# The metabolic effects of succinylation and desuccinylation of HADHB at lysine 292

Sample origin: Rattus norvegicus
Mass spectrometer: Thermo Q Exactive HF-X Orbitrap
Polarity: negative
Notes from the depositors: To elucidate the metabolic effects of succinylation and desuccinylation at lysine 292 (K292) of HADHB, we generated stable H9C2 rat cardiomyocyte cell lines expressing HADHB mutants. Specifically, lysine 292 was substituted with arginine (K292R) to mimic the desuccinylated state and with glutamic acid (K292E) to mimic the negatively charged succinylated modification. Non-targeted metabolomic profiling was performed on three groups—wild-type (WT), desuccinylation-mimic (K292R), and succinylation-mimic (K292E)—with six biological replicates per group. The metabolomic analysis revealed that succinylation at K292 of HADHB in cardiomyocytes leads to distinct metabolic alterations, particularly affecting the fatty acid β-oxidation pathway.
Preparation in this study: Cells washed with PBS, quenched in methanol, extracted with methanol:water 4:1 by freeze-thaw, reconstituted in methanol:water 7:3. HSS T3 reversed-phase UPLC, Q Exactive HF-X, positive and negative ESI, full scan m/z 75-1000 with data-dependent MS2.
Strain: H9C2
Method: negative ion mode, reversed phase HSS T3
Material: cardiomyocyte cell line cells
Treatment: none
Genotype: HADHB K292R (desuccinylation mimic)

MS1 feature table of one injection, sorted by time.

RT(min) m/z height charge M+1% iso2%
6.21 233.1034 2.4e6 - - -
6.21 293.1238 1.4e6 - - -
6.21 149.0457 7.3e5 - - -
6.21 145.0860 6.2e5 - - -
6.21 97.0647 5.3e5 - - -
6.21 96.9646 4.8e5 - - -
6.23 313.0785 6.6e5 - - -
6.23 191.0552 6.0e5 - - -
6.23 357.2655 5.7e5 - - -
6.24 259.0968 5.6e6 1 22 -
6.24 395.2429 2.9e6 1 28 -
6.24 342.2464 1.1e6 - - -
6.24 215.1286 1.1e6 - - -
6.24 127.0389 9.4e5 - - -
6.24 208.0608 8.9e5 - - -
6.24 116.9371 7.8e5 - - -
6.24 159.9383 6.7e5 - - -
6.24 409.2360 6.5e5 - - -
6.24 868.5968 5.8e5 - - -
6.24 87.8401 5.6e5 - - -
6.24 154.8678 5.2e5 - - -
6.25 257.1210 1.3e6 - - -
6.25 310.1736 1.0e6 - - -
6.25 202.0083 9.5e5 - - -
6.25 210.0762 8.5e5 - - -
6.25 389.2894 7.0e5 - - -
6.26 194.0816 5.9e6 - - -
6.26 87.0440 4.1e6 - - -
6.26 200.0107 3.7e6 - - -
6.26 301.1592 2.8e6 - - -
6.26 307.1551 2.0e6 - - -
6.26 299.1855 1.6e6 - - -
6.26 375.0238 1.2e6 - - -
6.26 279.1591 1.2e6 - - -
6.26 267.1601 9.2e5 - - -
6.26 768.5175 7.6e5 - - -
6.26 777.5389 7.3e5 - - -
6.26 297.2065 6.6e5 - - -
6.26 343.2476 6.1e5 - - -
6.28 247.1701 2.8e6 - - -
